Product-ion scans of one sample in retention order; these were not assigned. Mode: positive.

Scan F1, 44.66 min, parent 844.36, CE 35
812.24	100
811.31	70
649.24	45
681.18	37
686.23	31
650.34	30
687.23	20
682.33	19
628.33	18
654.39	18
655.29	18
648.25	17
685.31	14
810.46	12
629.26	12
653.36	12
794.37	12
793.26	12
680.16	11
627.48	10
647.27	8
679.15	6
652.37	5
671.98	5
826.46	5
673.16	5
630.46	4
465.31	4
605.16	4
684.28	4
466.32	4
604.13	4
808.23	3
631.22	3
626.53	3
614.32	3

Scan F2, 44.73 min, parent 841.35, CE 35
809.23	100
647.30	33
679.27	28
684.21	25
652.18	22
626.28	15
791.34	10
670.14	6
629.21	5
522.26	4
603.17	4
464.28	4
643.25	3
490.30	3
805.22	3
401.18	2
823.19	2
611.24	2
773.26	2
765.40	1
661.25	1
508.07	1

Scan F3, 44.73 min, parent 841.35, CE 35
809.23	100
647.23	44
679.24	40
684.21	35
652.23	24
626.28	20
810.31	17
791.26	11
670.09	9
648.31	7
685.26	6
522.18	6
603.23	5
629.29	5
643.20	4
680.26	4
653.28	4
627.32	3
490.23	3
464.15	3
401.23	3
805.15	3
823.27	2
508.05	2
611.24	2
773.25	2
765.16	2
792.31	1
781.31	1
661.23	1
523.31	1
749.24	1

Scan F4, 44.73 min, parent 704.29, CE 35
438.08	100
420.33	35
299.23	24
686.14	23
225.17	7
668.00	6
574.23	5
523.31	4
672.24	4
659.95	4
685.47	3
333.26	3
255.33	3
546.04	3
253.17	3
671.36	3
655.91	2
614.16	2
317.30	2
326.16	2
408.09	2
346.22	2
281.20	2
402.25	2
618.56	2
445.38	2
541.66	2
271.24	2
394.37	1
376.11	1
540.94	1
263.18	1
349.20	1
392.36	1
637.41	1
217.94	1

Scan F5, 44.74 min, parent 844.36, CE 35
811.29	100
812.32	94
649.29	48
686.23	43
681.23	42
650.24	34
654.29	30
648.44	27
687.31	20
682.22	20
655.28	18
680.31	17
629.25	16
685.33	15
628.27	15
794.21	13
647.37	12
653.48	12
627.36	10
793.19	10
645.30	9
810.61	9
671.68	9
465.41	7
684.27	6
524.20	6
631.35	6
626.22	5
466.34	5
825.60	5
491.01	5
605.31	5
672.64	5
775.28	4
652.53	4
523.20	4

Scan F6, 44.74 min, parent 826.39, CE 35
680.30	100
534.17	21
268.07	12
662.16	8
664.12	4
537.42	4
414.10	3
794.25	3
808.37	3
516.09	2
644.12	2
250.70	2
789.63	2
354.25	2
249.98	1
598.72	1
538.28	1
639.10	1
339.28	1
372.19	1
634.58	1

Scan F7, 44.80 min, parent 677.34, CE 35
522.48	100
665.51	98
617.12	93
575.03	86
556.49	74
484.43	68
655.77	64
641.28	63
668.01	62
210.03	56
627.37	51
332.06	50
340.23	45
437.13	44
576.84	43
538.24	41
373.01	41
496.19	36
323.45	35
252.87	34
531.27	34
442.37	32
590.58	30
383.01	28
659.33	28
269.41	27
549.51	26
263.16	25
432.29	25
622.47	25
284.23	24
514.20	23
595.07	23
391.31	23
587.99	23
435.28	22

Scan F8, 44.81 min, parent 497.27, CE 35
479.26	100
452.40	35
461.13	31
478.60	29
316.91	23
488.63	20
459.27	19
203.22	18
453.31	17
291.13	16
474.90	15
425.43	13
454.70	13
342.23	13
335.00	12
299.21	11
311.17	11
443.31	11
459.97	11
347.35	11
447.17	10
184.93	9
395.89	9
479.93	8
353.11	8
271.30	8
313.35	8
158.99	8
235.09	7
375.98	7
243.26	7
424.67	7
480.76	7
490.99	7
431.19	7
482.01	7

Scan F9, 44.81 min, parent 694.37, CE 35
564.24	100
676.39	62
435.10	53
563.48	48
562.74	28
546.34	26
434.06	24
684.92	21
640.24	21
675.68	14
678.86	13
389.25	12
644.50	11
545.34	10
472.67	10
531.40	8
657.42	8
636.40	8
591.43	7
532.24	7
663.66	6
625.67	6
646.28	6
390.30	5
628.92	5
438.62	5
569.06	5
658.17	5
614.34	5
547.25	5
372.38	4
573.44	4
487.36	4
300.11	4
649.68	3
286.20	3

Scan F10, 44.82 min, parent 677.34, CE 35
660.17	100
634.15	59
515.56	56
547.36	55
569.85	47
599.67	40
364.31	36
516.54	34
610.84	33
582.35	32
612.31	30
606.25	25
517.24	21
374.22	18
646.43	17
290.03	17
560.45	16
416.20	16
663.65	15
609.72	15
594.31	12
650.65	11
484.23	10
363.29	10
624.88	10
501.47	9
432.11	9
339.31	8
642.33	8
285.13	8
632.98	8
656.02	8
211.96	6
274.01	6
282.16	6
300.09	5

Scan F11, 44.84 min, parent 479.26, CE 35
461.29	100
299.23	47
443.21	40
281.10	26
253.25	19
271.16	18
425.35	17
201.18	15
317.15	13
189.04	10
225.13	7
203.08	5
211.21	5
187.05	5
159.04	5
303.16	5
156.92	4
298.48	4
407.09	4
183.10	3
160.99	3
215.01	3
223.06	3
229.18	3
263.21	3
177.03	3
172.93	3
233.05	3
255.15	3
199.10	3
239.08	3
170.98	3
297.22	2
168.87	2
145.08	2
213.03	2

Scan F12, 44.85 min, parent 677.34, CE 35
658.94	100
554.03	34
515.31	29
627.77	29
306.97	27
417.35	25
400.19	24
509.48	24
628.42	21
356.40	21
605.79	19
545.46	19
563.06	18
617.56	18
644.34	17
639.79	16
395.37	16
505.64	16
518.34	15
652.67	15
581.13	15
635.77	14
557.40	14
471.05	14
547.16	13
410.43	13
485.31	13
589.59	13
623.50	12
572.88	12
542.37	11
578.65	11
612.34	11
262.23	11
622.89	10
245.10	10

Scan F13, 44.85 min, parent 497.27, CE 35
479.17	100
481.39	44
426.18	38
420.30	36
461.22	34
437.19	31
452.84	27
451.67	25
299.33	24
480.33	22
332.09	22
358.22	18
190.14	15
487.68	14
449.05	14
313.14	14
248.23	13
335.14	12
383.52	12
316.18	12
392.17	11
459.60	10
221.31	10
326.23	10
435.54	9
363.31	8
436.32	7
165.07	6
171.05	6
327.11	6
198.06	6
161.06	6
385.38	6
453.53	4
224.42	4
415.41	4

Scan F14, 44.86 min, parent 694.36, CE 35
564.29	100
676.23	44
546.10	35
435.15	30
563.30	27
434.14	18
658.21	15
389.18	10
545.19	8
420.70	7
547.44	7
449.31	7
654.92	6
612.93	6
685.38	6
649.40	6
530.94	6
526.78	5
565.35	5
621.42	5
505.20	5
650.44	4
596.85	4
519.37	4
373.37	4
416.29	4
351.28	4
643.44	4
634.38	4
660.90	3
441.23	3
219.00	3
591.22	3
531.99	3
402.95	3
560.16	3

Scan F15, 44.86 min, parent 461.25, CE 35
443.21	100
299.21	45
281.14	25
253.18	25
425.28	22
407.25	19
271.28	15
211.17	9
187.12	8
225.22	7
263.23	6
389.23	6
255.08	6
159.00	6
182.96	6
397.29	6
199.10	5
317.24	5
243.09	5
379.22	4
311.24	4
201.27	4
283.08	4
197.10	4
156.99	4
415.21	4
144.96	4
279.17	4
295.04	4
189.17	4
185.10	3
169.05	3
223.12	3
173.04	3
269.09	3
239.14	3

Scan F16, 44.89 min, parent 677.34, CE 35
659.38	100
624.26	59
622.03	58
546.77	48
627.15	42
509.37	34
525.65	28
443.22	24
616.64	22
605.70	22
414.25	21
668.40	20
614.98	20
318.96	19
383.29	19
449.41	18
529.19	17
515.32	17
566.88	16
460.34	16
563.07	16
636.54	15
497.32	14
645.46	14
557.99	14
477.39	13
374.91	13
270.79	13
604.46	13
592.13	12
487.88	12
227.15	11
582.21	11
453.13	11
341.39	11
467.34	10

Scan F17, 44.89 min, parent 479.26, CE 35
461.25	100
299.19	30
281.21	29
443.24	23
271.24	16
317.24	13
253.19	12
425.13	9
189.13	9
303.17	6
201.18	6
433.16	5
183.02	5
202.98	4
415.24	4
187.14	4
204.95	4
198.99	4
239.10	4
196.93	4
185.22	3
370.27	3
367.23	3
371.38	3
243.12	2
217.05	2
210.72	2
255.23	2
407.64	2
225.03	2
325.16	2
321.31	2
263.23	2
229.15	2
159.14	2
279.26	2

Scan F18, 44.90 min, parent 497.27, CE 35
479.21	100
487.89	28
459.29	26
415.63	19
480.30	17
416.76	15
440.13	14
481.82	14
439.27	13
365.30	13
383.31	12
461.33	12
467.01	12
295.21	11
438.38	11
395.21	11
469.06	10
407.22	10
472.37	10
313.21	10
334.29	9
207.05	7
442.91	7
263.94	7
161.14	6
307.13	5
447.24	5
170.92	5
271.19	5
425.91	5
336.36	4
410.67	4
243.26	4
233.95	4
400.52	4
452.63	3

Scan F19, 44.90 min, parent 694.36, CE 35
563.20	100
676.17	77
564.18	69
434.30	49
657.95	36
435.21	28
546.27	24
634.21	17
650.49	16
545.14	14
531.69	14
670.71	13
532.49	12
615.37	12
684.71	10
626.51	10
585.06	10
373.26	10
644.21	9
628.06	8
389.22	8
636.01	7
600.35	7
678.32	7
348.38	7
390.23	7
651.23	7
612.63	6
664.35	6
526.81	6
268.48	6
514.05	6
475.12	5
417.31	5
369.49	5
635.30	5

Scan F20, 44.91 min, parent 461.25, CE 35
443.32	100
299.19	48
253.18	28
281.19	27
407.25	19
425.34	17
225.19	8
187.14	8
317.21	7
283.24	7
263.18	6
271.27	6
189.07	6
173.11	5
159.06	5
185.05	5
197.04	5
199.21	4
297.23	4
255.15	4
415.20	4
213.17	4
227.17	4
287.17	4
239.37	4
277.27	4
145.01	4
203.07	3
279.19	3
335.16	3
343.30	3
389.31	3
256.89	3
309.32	3
221.25	3
269.15	3

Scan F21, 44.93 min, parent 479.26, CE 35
461.24	100
299.16	35
443.31	25
281.29	16
303.22	11
271.21	10
201.17	9
317.21	9
253.22	9
279.15	8
189.15	7
187.13	6
470.97	6
269.15	6
425.30	5
407.24	4
211.16	4
263.14	4
237.23	4
461.95	3
361.27	3
433.44	3
259.03	3
451.20	3
302.16	3
464.65	3
197.06	3
359.16	3
185.04	3
199.22	3
375.12	2
413.08	2
365.28	2
396.87	2
243.28	2
213.17	2

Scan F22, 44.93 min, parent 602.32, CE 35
450.23	100
468.37	33
440.28	21
432.22	16
414.24	8
466.29	8
270.14	7
473.17	7
584.32	3
288.13	3
521.06	2
295.27	2
179.02	1
277.31	1
566.26	1
527.23	1

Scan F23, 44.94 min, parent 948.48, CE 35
468.24	100
450.29	21
786.41	17
930.51	10
466.30	9
306.16	3
630.28	2
904.20	2
612.16	1
768.45	1
432.33	1

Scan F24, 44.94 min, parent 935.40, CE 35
903.33	100
918.25	16
886.43	10
885.38	2
615.28	2
859.37	2
916.40	1
454.22	1

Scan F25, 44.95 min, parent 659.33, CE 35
641.32	100
594.79	58
496.78	44
569.16	39
623.15	33
630.99	29
482.12	26
638.70	24
569.98	23
400.37	23
445.29	21
634.15	19
369.17	18
627.23	17
281.28	17
609.67	17
443.23	15
499.73	14
534.50	14
556.21	14
525.08	13
533.90	13
600.65	13
606.42	13
306.12	13
592.25	12
551.25	12
473.09	11
605.25	11
365.55	11
642.25	10
544.18	10
614.06	10
598.92	10
587.31	9
417.10	9

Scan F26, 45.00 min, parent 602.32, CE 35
450.25	100
468.34	28
440.35	23
432.26	16
414.25	8
270.15	6
466.22	6
288.15	4
584.20	3
520.60	2
473.18	2

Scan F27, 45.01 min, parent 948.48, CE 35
468.24	100
450.22	24
786.34	15
930.52	13
466.34	8
880.45	2
612.32	1
306.16	1
768.46	1
630.34	1
912.47	1

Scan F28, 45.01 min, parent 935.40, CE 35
903.43	100
918.49	14
886.41	12
902.81	7
454.19	6
917.75	4
916.63	3
772.30	3
615.28	3
885.31	2
757.53	2
589.30	2
436.12	1
598.21	1
859.35	1
773.31	1
418.23	1
455.20	1

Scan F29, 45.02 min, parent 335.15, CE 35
272.03	100
188.95	48
289.01	9
160.99	2
129.06	1

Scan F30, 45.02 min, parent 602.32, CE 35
451.24	100
450.23	89
468.28	27
469.30	25
441.27	23
432.27	20
433.29	16
440.31	15
288.16	8
270.11	8
585.41	7
415.35	6
466.25	6
467.26	5
363.22	4
414.22	4
271.12	4
474.07	3
593.89	3
559.30	3
289.25	2
306.37	2
365.00	2
448.17	1
457.72	1
303.97	1

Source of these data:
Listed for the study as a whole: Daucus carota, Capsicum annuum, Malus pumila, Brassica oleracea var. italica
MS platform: LTQ-FT (Thermo Fisher Scientific)
Sample: organism: Capsicum annuum; isolate: KDRI2022_SE62_KP009; tissue: fruit
Study: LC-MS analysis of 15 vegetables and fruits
